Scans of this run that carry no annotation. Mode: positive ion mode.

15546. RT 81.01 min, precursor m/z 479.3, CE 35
m/z  Intensität
245.9  16
264.3  26
307.5  12
337.4  188
338.4  833
418.4  14
460.4  187
461.3  1000

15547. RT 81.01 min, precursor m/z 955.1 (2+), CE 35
m/z  Intensität
623.0  54
674.8  54
683.5  77
745.4  56
810.7  65
819.8  565
820.5  136
938.3  171
1209.0  59
1244.8  53
1366.7  110
1480.8  105
1481.9  152
1638.9  163
1640.0  84
1670.0  77
1833.1  184
1884.0  141
1893.9  245
1895.0  203
1898.2  76
1899.4  1000

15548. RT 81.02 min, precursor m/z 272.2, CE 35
m/z  Intensität
117.9  401
225.9  195
254.1  1000
255.2  16

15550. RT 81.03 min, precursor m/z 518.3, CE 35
m/z  Intensität
184.1  115
229.2  32
242.3  28
283.3  28
316.4  45
335.5  12
347.3  13
369.3  12
374.9  30
391.4  17
403.3  15
410.5  12
443.2  17
457.0  26
458.3  14
469.6  11
476.5  32
482.8  32
486.4  31
500.4  1000
501.3  25
509.1  14

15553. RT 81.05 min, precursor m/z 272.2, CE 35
m/z  Intensität
118.0  476
226.0  226
236.3  14
241.1  16
254.1  1000
255.3  31
263.1  27

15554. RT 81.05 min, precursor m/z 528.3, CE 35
m/z  Intensität
387.4  1000
486.9  12
510.2  79

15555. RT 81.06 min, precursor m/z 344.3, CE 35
m/z  Intensität
118.0  11
284.2  27
295.4  26
308.2  18
313.0  23
326.2  1000
327.1  16

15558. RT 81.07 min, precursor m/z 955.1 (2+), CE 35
m/z  Intensität
683.0  248
758.4  140
818.9  1000
819.8  228
937.1  263
969.6  164
1011.6  144
1083.8  183
1140.5  178
1207.9  126
1243.7  166
1283.9  322
1364.7  309
1395.7  241
1480.0  468
1515.8  135
1636.8  912
1667.9  321
1819.5  408
1863.0  205
1876.3  181
1907.4  364

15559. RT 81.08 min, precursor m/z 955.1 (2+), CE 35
m/z  Intensität
613.8  136
683.0  319
684.0  223
801.7  120
819.4  1000
938.4  104
1037.6  77
1124.2  78
1285.5  77
1365.7  173
1480.1  95
1481.0  125
1516.9  86
1637.0  118
1637.9  159
1638.9  211
1685.4  93
1863.3  100
1870.6  194
1898.5  101
1903.3  172
1905.7  96

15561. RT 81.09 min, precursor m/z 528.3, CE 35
m/z  Intensität
287.4  16
363.1  17
387.3  1000
418.2  16
465.0  13
484.5  11
510.2  62

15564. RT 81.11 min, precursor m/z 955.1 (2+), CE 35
m/z  Intensität
412.3  107
622.5  121
682.9  312
801.0  129
809.9  146
818.9  1000
935.6  115
936.8  122
1011.6  103
1026.4  117
1083.5  128
1123.6  172
1140.7  141
1207.8  117
1243.6  115
1283.9  162
1364.8  400
1479.9  463
1516.1  143
1636.8  530
1667.9  302
1896.8  126

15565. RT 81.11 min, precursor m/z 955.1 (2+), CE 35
m/z  Intensität
591.7  125
622.7  166
665.9  147
683.2  363
801.5  183
810.1  174
819.3  1000
820.0  394
937.8  218
1208.6  182
1243.7  150
1284.0  216
1364.4  253
1365.7  281
1479.9  131
1481.0  238
1517.0  155
1637.2  320
1638.2  309
1639.1  132
1669.0  240
1863.2  137

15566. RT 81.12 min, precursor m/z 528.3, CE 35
m/z  Intensität
387.4  1000
510.3  52

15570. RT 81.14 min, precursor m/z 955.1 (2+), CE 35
m/z  Intensität
608.5  179
622.6  96
665.9  92
683.0  300
819.0  665
819.8  105
935.6  122
937.0  101
1011.7  123
1123.6  87
1140.5  113
1207.5  145
1283.9  199
1364.8  206
1480.0  287
1636.9  289
1778.4  110
1799.8  1000
1844.4  109
1847.0  88
1861.9  191
1868.2  166

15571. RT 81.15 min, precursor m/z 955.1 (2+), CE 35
m/z  Intensität
683.3  359
754.4  96
819.3  1000
820.1  147
937.5  189
938.2  128
1027.6  101
1141.0  102
1207.7  143
1208.8  143
1364.7  186
1365.6  149
1395.7  125
1479.9  181
1480.9  171
1636.9  258
1638.0  378
1638.9  247
1669.0  150
1844.5  188
1858.7  100
1877.7  323

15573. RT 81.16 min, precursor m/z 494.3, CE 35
m/z  Intensität
184.1  923
268.9  23
296.2  27
341.4  22
347.2  40
359.2  48
387.0  15
392.2  17
394.0  45
395.2  107
423.7  57
433.8  16
437.3  15
440.6  15
445.1  36
449.3  25
451.4  20
458.2  25
465.3  22
466.3  164
476.5  1000
477.7  69

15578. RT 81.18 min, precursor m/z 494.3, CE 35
m/z  Intensität
165.1  10
166.2  40
183.9  606
199.0  16
244.0  11
247.2  15
297.3  29
346.4  27
359.2  19
379.0  25
381.4  25
387.5  36
391.2  49
395.4  92
404.4  12
423.2  11
450.3  48
466.3  82
476.4  1000

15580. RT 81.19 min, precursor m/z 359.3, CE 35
m/z  Intensität
165.1  15
181.1  10
189.2  16
233.5  17
251.3  43
255.2  12
265.4  40
278.7  11
314.6  54
315.5  10
340.5  1000
341.4  474
342.8  27

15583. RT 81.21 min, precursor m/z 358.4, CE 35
m/z  Intensität
296.1  11
312.5  12
314.5  50
315.4  12
322.4  17
340.4  1000
341.4  176

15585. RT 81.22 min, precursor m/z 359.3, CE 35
m/z  Intensität
106.9  53
134.2  16
135.0  16
167.0  12
245.4  13
251.2  63
265.4  52
296.5  27
305.1  10
314.4  88
315.3  28
322.2  23
327.5  24
340.5  1000
341.4  700

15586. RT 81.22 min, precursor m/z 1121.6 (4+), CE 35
m/z  Intensität
1008.3  164
1247.9  182
1916.9  298
1923.9  208
1926.8  148
1930.0  251
1937.2  1000
1946.5  183
1948.4  444
1952.5  228
1955.3  225
1968.8  169
1970.1  159
1975.3  184
1981.0  190
1982.8  248
1991.8  158
1992.6  449
1993.7  180
1995.4  186
1996.6  492
1998.6  233

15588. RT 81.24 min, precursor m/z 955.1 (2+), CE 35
m/z  Intensität
579.0  117
626.7  165
685.0  332
760.1  138
805.1  128
820.5  1000
891.8  114
939.1  234
1083.9  206
1084.7  144
1465.7  129
1671.0  114
1784.7  198
1844.6  443
1850.7  330
1880.0  151
1883.5  218
1888.6  505
1899.5  315
1903.9  275
1908.2  132
1910.1  465

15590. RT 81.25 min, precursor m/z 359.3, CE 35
m/z  Intensität
102.0  10
106.1  42
251.3  56
265.4  11
296.6  18
314.5  42
315.3  12
323.3  17
340.5  1000
341.3  606
342.3  16

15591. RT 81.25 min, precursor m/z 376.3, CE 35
m/z  Intensität
163.2  118
164.9  193
167.2  204
230.9  300
233.1  183
236.1  109
237.2  216
253.4  148
258.2  417
270.0  269
275.4  569
281.6  609
290.9  120
326.9  289
330.1  108
332.2  149
340.4  415
341.3  927
353.2  148
358.4  541
359.3  1000

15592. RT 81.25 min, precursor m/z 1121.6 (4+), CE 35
m/z  Intensität
1877.1  481
1898.8  181
1906.3  199
1931.0  201
1942.9  96
1954.9  158
1959.5  105
1962.4  151
1966.4  148
1967.5  681
1968.6  716
1969.2  126
1971.2  284
1977.7  268
1982.2  777
1986.7  219
1988.8  115
1990.2  294
1991.7  121
1992.6  145
1996.3  1000
1998.9  98

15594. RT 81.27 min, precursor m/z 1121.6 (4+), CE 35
m/z  Intensität
1248.0  321
1869.6  215
1875.3  257
1879.4  445
1905.6  697
1932.1  934
1936.0  433
1943.8  231
1948.3  196
1957.0  385
1957.7  408
1960.5  567
1971.9  450
1973.5  453
1984.9  496
1986.8  1000
1991.2  535
1993.6  366
1995.1  269
1997.1  305
1998.0  812
1999.1  288

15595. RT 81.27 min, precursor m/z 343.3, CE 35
m/z  Intensität
135.2  10
247.3  26
248.3  19
249.5  14
253.1  13
283.3  184
284.4  74
296.4  31
297.4  52
307.4  35
325.2  1000

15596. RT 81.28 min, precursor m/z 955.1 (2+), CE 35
m/z  Intensität
683.7  200
741.9  207
751.2  273
802.6  526
811.7  235
820.2  1000
821.2  364
938.5  186
939.3  206
1245.9  213
1367.7  199
1482.8  332
1484.1  310
1517.8  164
1670.9  183
1672.1  186
1877.1  568
1887.2  162
1888.1  297
1890.2  217
1891.8  528
1895.1  423

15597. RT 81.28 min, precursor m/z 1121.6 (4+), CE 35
m/z  Intensität
990.1  59
1853.2  110
1902.9  111
1905.4  79
1932.7  283
1942.2  59
1943.3  65
1948.6  442
1951.5  177
1953.3  76
1955.1  132
1962.9  93
1965.6  67
1972.7  197
1977.2  1000
1978.3  81
1980.7  89
1989.2  81
1991.5  63
1995.2  62
1996.1  117
1997.2  89

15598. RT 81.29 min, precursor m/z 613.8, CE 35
m/z  Intensität
217.2  162
239.4  193
284.8  284
345.4  161
348.2  343
353.3  328
379.5  219
381.2  214
392.2  156
411.1  241
415.8  135
420.5  152
430.6  268
478.1  221
493.5  367
521.0  230
569.5  228
584.3  131
585.5  144
595.5  1000
596.4  935
605.1  175

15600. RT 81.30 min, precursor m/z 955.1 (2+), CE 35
m/z  Intensität
622.6  86
626.6  71
674.1  83
683.2  250
801.4  74
810.3  252
819.2  1000
882.6  84
937.7  89
1140.7  125
1207.7  114
1284.9  97
1364.7  193
1365.8  116
1395.8  95
1479.9  275
1481.0  149
1516.1  79
1637.0  280
1637.9  119
1668.1  157
1886.1  78

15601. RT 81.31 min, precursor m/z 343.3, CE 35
m/z  Intensität
191.3  13
247.3  29
283.4  291
284.3  72
295.8  22
296.5  84
297.5  90
307.1  50
324.5  65
325.3  1000
327.2  15

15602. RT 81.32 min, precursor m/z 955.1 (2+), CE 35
m/z  Intensität
395.4  122
579.9  160
655.4  159
674.6  122
684.6  528
820.2  1000
1158.5  125
1210.7  144
1418.3  115
1482.6  151
1518.9  124
1638.9  128
1639.9  253
1654.6  115
1745.5  124
1842.9  298
1852.4  118
1853.8  113
1861.3  274
1870.8  114
1894.8  176
1906.0  182

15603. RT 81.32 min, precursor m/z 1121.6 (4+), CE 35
m/z  Intensität
1008.6  112
1092.5  71
1195.9  75
1248.0  183
1418.6  82
1862.2  57
1895.0  69
1909.6  143
1926.4  124
1937.2  59
1944.5  142
1958.6  87
1964.9  72
1971.3  152
1973.0  57
1979.0  111
1984.8  442
1989.1  1000
1994.2  311
1996.0  334
1997.4  370
1999.0  344

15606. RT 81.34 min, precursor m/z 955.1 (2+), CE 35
m/z  Intensität
412.3  70
622.5  149
626.3  74
682.9  195
683.5  109
801.1  74
810.2  193
819.2  1000
937.2  197
1140.7  66
1207.6  105
1283.7  72
1284.8  97
1364.6  207
1365.8  98
1479.9  274
1481.0  145
1516.6  72
1636.9  407
1637.9  137
1667.9  92
1888.8  75

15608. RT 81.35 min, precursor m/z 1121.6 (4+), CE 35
m/z  Intensität
1092.3  105
1348.4  88
1418.9  100
1868.6  92
1892.1  125
1926.3  198
1929.5  500
1930.7  184
1933.9  90
1943.3  131
1954.9  134
1961.0  1000
1967.8  85
1968.7  485
1970.2  75
1972.4  119
1974.4  70
1980.5  67
1989.7  104
1991.0  174
1999.2  195
1999.8  84

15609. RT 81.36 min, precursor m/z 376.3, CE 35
m/z  Intensität
149.1  80
161.1  46
186.8  68
211.3  69
217.2  65
225.1  27
241.3  235
251.1  71
258.2  74
259.1  76
268.5  31
281.3  116
309.1  37
321.8  61
322.5  85
326.8  76
330.1  95
340.6  55
341.3  801
355.7  156
358.3  1000
359.3  222

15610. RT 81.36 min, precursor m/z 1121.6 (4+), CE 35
m/z  Intensität
1092.1  184
1596.1  217
1874.2  315
1882.4  220
1888.6  179
1935.6  841
1945.5  176
1946.7  851
1954.7  215
1961.7  389
1963.8  409
1964.7  165
1965.8  487
1966.4  389
1978.7  205
1983.8  1000
1987.7  552
1988.6  260
1990.1  547
1996.7  266
1998.2  945
1999.3  179

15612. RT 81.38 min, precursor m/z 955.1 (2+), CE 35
m/z  Intensität
412.2  93
622.6  94
674.0  152
682.8  144
683.4  194
801.3  91
810.2  232
819.1  1000
820.2  107
882.5  104
1140.6  101
1207.8  99
1243.6  109
1364.6  258
1395.8  115
1479.8  181
1480.8  148
1636.9  378
1637.9  198
1667.9  113
1668.8  125
1884.3  219

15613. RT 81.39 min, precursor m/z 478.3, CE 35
m/z  Intensität
263.2  24
306.4  26
337.3  1000
342.8  12
417.3  14
460.3  875
468.8  19

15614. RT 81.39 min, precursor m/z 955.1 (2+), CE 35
m/z  Intensität
614.0  109
675.0  63
683.5  186
801.6  67
810.4  69
819.9  1000
820.8  91
938.2  246
1028.5  63
1208.8  114
1365.8  74
1366.8  76
1481.0  151
1482.0  214
1483.0  94
1638.4  269
1639.9  127
1669.7  102
1812.2  69
1814.5  75
1892.3  105
1900.3  81

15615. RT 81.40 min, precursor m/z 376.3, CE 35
m/z  Intensität
141.8  97
222.0  89
235.1  155
236.0  101
239.1  165
284.1  140
287.3  96
291.4  299
299.0  103
303.4  186
312.3  105
313.1  244
316.9  179
326.9  283
330.2  126
340.5  227
341.3  771
345.0  182
346.8  137
358.2  1000
359.4  370
367.9  295

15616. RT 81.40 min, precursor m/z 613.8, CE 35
m/z  Intensität
204.6  147
246.8  838
263.4  117
307.2  403
309.6  413
323.4  186
373.8  526
388.4  590
411.2  249
424.4  519
459.4  562
475.4  652
484.4  272
485.5  161
493.7  1000
509.3  401
540.6  604
547.5  195
567.4  822
577.3  117
596.2  535

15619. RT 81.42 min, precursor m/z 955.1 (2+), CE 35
m/z  Intensität
623.4  116
683.7  500
684.6  170
801.7  135
810.8  255
811.7  113
819.3  631
820.3  1000
883.7  118
938.2  229
1028.6  113
1208.7  153
1364.7  189
1365.7  158
1366.8  180
1481.0  112
1481.9  299
1517.8  114
1637.9  257
1639.0  323
1669.9  172
1874.2  195

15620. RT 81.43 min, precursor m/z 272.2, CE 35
m/z  Intensität
111.2  16
118.0  264
158.0  11
173.1  13
224.1  16
226.2  170
231.2  24
244.2  20
254.1  1000
255.2  49

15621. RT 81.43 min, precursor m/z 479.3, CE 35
m/z  Intensität
195.0  25
237.1  13
238.9  27
241.2  54
245.3  38
264.2  16
281.0  18
293.3  30
300.5  62
305.2  38
308.7  27
326.3  33
338.3  917
339.3  36
347.5  23
358.5  67
385.6  40
433.1  121
436.2  36
448.5  16
460.3  49
461.3  1000

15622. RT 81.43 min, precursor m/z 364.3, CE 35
m/z  Intensität
108.9  133
141.1  227
150.7  302
152.8  405
177.2  227
194.2  510
204.1  256
225.3  147
250.4  218
252.3  196
253.1  232
261.2  312
266.2  223
291.2  158
306.4  231
315.2  233
318.2  624
320.1  367
322.9  416
345.4  396
346.4  1000
364.4  282

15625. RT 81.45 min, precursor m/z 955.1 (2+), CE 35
m/z  Intensität
622.9  230
683.5  269
684.4  162
801.7  400
810.5  300
811.5  167
819.3  695
819.9  1000
820.6  259
894.0  148
937.8  650
1141.6  172
1244.8  209
1365.0  186
1365.8  147
1366.6  238
1397.0  178
1480.9  279
1481.9  318
1637.9  451
1638.9  487
1670.0  226

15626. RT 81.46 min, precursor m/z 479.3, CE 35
m/z  Intensität
178.4  22
241.0  151
246.3  25
288.5  29
291.1  29
320.8  21
337.4  367
338.4  788
350.6  47
358.2  202
360.2  83
364.4  22
371.3  59
390.4  23
400.2  46
408.5  43
411.9  59
418.0  67
432.8  117
433.5  32
460.6  197
461.4  1000

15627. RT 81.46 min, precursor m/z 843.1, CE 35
m/z  Intensität
243.4  504
417.4  115
423.0  129
451.5  501
500.4  280
522.6  107
571.0  401
604.0  125
654.8  184
681.4  1000
734.2  134
739.4  225
741.9  686
757.3  453
759.7  504
765.3  185
769.4  476
782.5  229
785.7  285
788.6  582
824.4  433
825.7  188

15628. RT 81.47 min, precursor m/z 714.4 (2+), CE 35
m/z  Intensität
429.4  221
442.2  380
485.4  169
495.5  493
578.2  828
583.3  184
597.1  180
618.4  588
653.5  171
655.6  313
666.0  217
670.3  185
679.3  210
680.4  296
695.4  374
696.6  228
708.8  195
832.7  626
883.5  890
934.4  930
1035.5  466
1155.5  1000

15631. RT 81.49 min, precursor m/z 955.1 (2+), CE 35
m/z  Intensität
622.4  153
665.8  180
674.0  228
682.9  212
754.9  138
819.0  1000
819.9  239
883.4  118
937.1  206
1140.5  128
1243.6  197
1283.7  157
1364.7  118
1395.6  242
1479.6  154
1516.1  145
1636.8  242
1851.8  153
1876.9  206
1890.9  120
1895.8  125
1908.8  146

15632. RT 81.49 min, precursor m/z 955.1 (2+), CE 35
m/z  Intensität
604.3  102
614.2  84
622.8  145
674.0  111
683.1  393
810.2  191
811.1  105
819.3  1000
820.1  193
883.7  73
938.2  88
1207.8  79
1284.9  83
1364.8  137
1365.4  95
1480.8  300
1516.9  79
1637.0  77
1637.9  386
1638.9  220
1668.9  152
1830.4  115

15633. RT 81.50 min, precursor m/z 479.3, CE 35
m/z  Intensität
154.1  16
178.1  25
241.1  163
275.3  15
308.4  18
317.2  22
325.1  17
326.4  43
337.4  161
338.3  1000
358.3  162
364.3  29
365.4  21
405.8  22
408.9  31
417.8  49
418.5  20
421.5  16
433.2  85
441.7  25
460.6  205
461.4  758

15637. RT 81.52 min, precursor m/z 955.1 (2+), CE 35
m/z  Intensität
673.9  184
740.8  155
753.6  132
756.7  168
819.0  1000
1083.7  135
1283.8  191
1364.7  397
1395.8  146
1479.8  130
1637.2  191
1667.7  187
1799.8  190
1826.9  311
1830.2  248
1838.5  135
1855.0  166
1860.9  168
1882.9  234
1896.0  530
1905.1  184
1907.0  234

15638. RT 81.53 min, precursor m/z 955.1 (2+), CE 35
m/z  Intensität
608.6  139
683.3  320
810.1  162
810.9  244
819.3  1000
820.1  500
921.6  144
937.6  474
1027.7  141
1140.8  150
1208.7  279
1309.6  120
1364.6  112
1480.9  234
1481.9  138
1637.0  103
1638.1  550
1638.8  202
1668.9  99
1894.9  134
1904.3  182
1906.3  116

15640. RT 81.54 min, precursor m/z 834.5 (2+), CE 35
m/z  Intensität
434.5  192
604.5  502
672.6  124
689.6  155
698.5  305
734.7  181
739.4  109
740.5  1000
747.6  158
763.6  145
785.6  153
790.6  121
812.3  131
816.6  132
826.1  220
1123.6  343
1207.6  139
1284.0  137
1313.7  128
1395.7  896
1545.5  192
1636.1  133

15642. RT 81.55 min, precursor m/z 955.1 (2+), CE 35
m/z  Intensität
412.2  140
608.3  166
622.5  118
631.4  109
683.2  155
735.6  92
819.0  718
904.7  102
937.1  108
969.5  143
1207.8  154
1283.8  129
1364.7  135
1395.7  129
1479.8  422
1636.8  366
1667.9  139
1875.8  111
1894.8  119
1902.5  109
1908.4  1000
1909.0  160

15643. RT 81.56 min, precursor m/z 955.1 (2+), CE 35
m/z  Intensität
604.8  167
622.7  127
674.2  124
683.0  241
810.4  201
819.5  1000
921.7  153
1208.8  150
1245.7  105
1283.7  119
1364.8  119
1365.6  155
1396.7  131
1479.9  142
1480.9  304
1481.8  141
1636.8  101
1637.8  173
1668.3  102
1670.0  116
1851.7  114
1892.2  223

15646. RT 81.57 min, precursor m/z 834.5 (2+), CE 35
m/z  Intensität
406.2  140
407.7  244
468.4  245
553.3  424
554.1  237
604.4  699
609.7  99
628.7  133
680.4  129
698.4  276
740.5  1000
899.7  196
1009.5  162
1027.5  187
1080.0  124
1123.5  554
1208.0  233
1271.3  101
1274.5  331
1283.9  137
1377.6  175
1395.7  559

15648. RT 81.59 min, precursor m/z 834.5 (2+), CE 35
m/z  Intensität
434.6  187
528.9  179
536.1  156
562.4  302
563.5  265
604.4  501
605.0  259
641.3  140
676.6  146
689.6  298
698.3  173
699.0  202
740.4  1000
741.1  925
742.4  179
1123.5  455
1208.7  202
1284.8  176
1395.8  911
1396.6  286
1463.9  290
1479.9  206

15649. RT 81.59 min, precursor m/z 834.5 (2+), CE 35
m/z  Intensität
382.2  123
468.3  158
536.8  186
604.4  525
637.3  122
689.2  115
698.6  289
740.0  175
740.6  1000
744.3  404
784.3  149
785.6  235
816.2  163
1002.7  128
1011.9  104
1027.3  116
1123.2  210
1123.9  285
1207.8  174
1284.3  128
1382.9  140
1395.7  356

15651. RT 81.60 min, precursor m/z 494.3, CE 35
m/z  Intensität
166.0  40
177.0  19
184.1  756
212.7  36
231.1  32
281.8  15
291.3  19
321.2  24
327.3  99
347.2  14
395.4  35
427.9  19
435.0  25
437.5  29
450.3  21
453.2  16
458.2  48
459.2  21
465.2  61
466.1  28
476.4  1000
477.2  35

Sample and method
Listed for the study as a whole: food metagenome, blank sample
Instrument: LTQ-FT (Thermo Fisher Scientific)
This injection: food: Cheese (Parmesan); organism: food metagenome
Dataset: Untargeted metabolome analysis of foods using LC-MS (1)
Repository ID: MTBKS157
